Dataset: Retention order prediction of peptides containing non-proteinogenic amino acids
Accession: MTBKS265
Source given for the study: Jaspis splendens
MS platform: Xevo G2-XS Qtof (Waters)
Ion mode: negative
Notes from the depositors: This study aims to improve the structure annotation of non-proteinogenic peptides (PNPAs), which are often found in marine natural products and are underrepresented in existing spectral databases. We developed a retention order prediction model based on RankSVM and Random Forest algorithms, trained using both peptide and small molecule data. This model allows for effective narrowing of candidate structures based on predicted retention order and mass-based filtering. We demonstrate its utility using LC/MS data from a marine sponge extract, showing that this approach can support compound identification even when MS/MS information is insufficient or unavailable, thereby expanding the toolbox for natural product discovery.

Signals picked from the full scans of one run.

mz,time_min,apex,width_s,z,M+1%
146.941,0.07,4.3e2,1,-,-
91.002,0.07,2.9e2,2,-,-
145.931,0.07,6.2e2,0,-,-
145.934,0.08,3.1e2,1,-,-
197.809,0.09,4.8e2,1,-,-
199.808,0.09,3.1e2,1,-,-
91.003,0.10,2.9e2,1,-,-
102.949,0.10,3.3e2,2,-,-
146.940,0.11,5.4e2,1,-,-
91.008,0.11,2.6e2,1,-,-
235.921,0.11,2.5e2,1,-,-
197.808,0.11,5.4e2,3,-,-
352.850,0.12,2.9e2,1,-,-
235.924,0.12,2.5e2,1,-,-
195.808,0.13,3.0e2,2,-,-
125.871,0.13,2.6e2,1,-,-
146.935,0.14,3.1e2,1,-,-
235.922,0.14,2.7e2,1,-,-
199.809,0.15,3.0e2,1,-,-
125.876,0.15,2.8e2,1,-,-
190.933,0.16,2.5e2,2,-,-
102.949,0.17,5.4e2,2,-,-
101.941,0.17,2.6e2,2,-,-
263.870,0.18,2.7e2,1,-,-
96.961,0.18,2.4e2,1,-,-
102.952,0.18,2.4e2,1,-,-
116.927,0.19,3.3e2,2,-,-
146.937,0.20,4.4e2,1,-,-
195.808,0.20,3.7e2,1,-,-
146.941,0.20,5.8e2,1,-,-
199.803,0.20,2.6e2,1,-,-
91.005,0.21,2.5e2,1,-,-
101.940,0.21,3.5e2,1,-,-
102.948,0.23,4.7e2,1,-,-
146.944,0.23,4.8e2,1,-,-
235.925,0.23,3.9e2,3,-,-
125.876,0.23,2.4e2,1,-,-
195.809,0.24,3.7e2,1,-,-
197.808,0.24,5.7e2,2,-,-
116.927,0.24,3.5e2,1,-,-
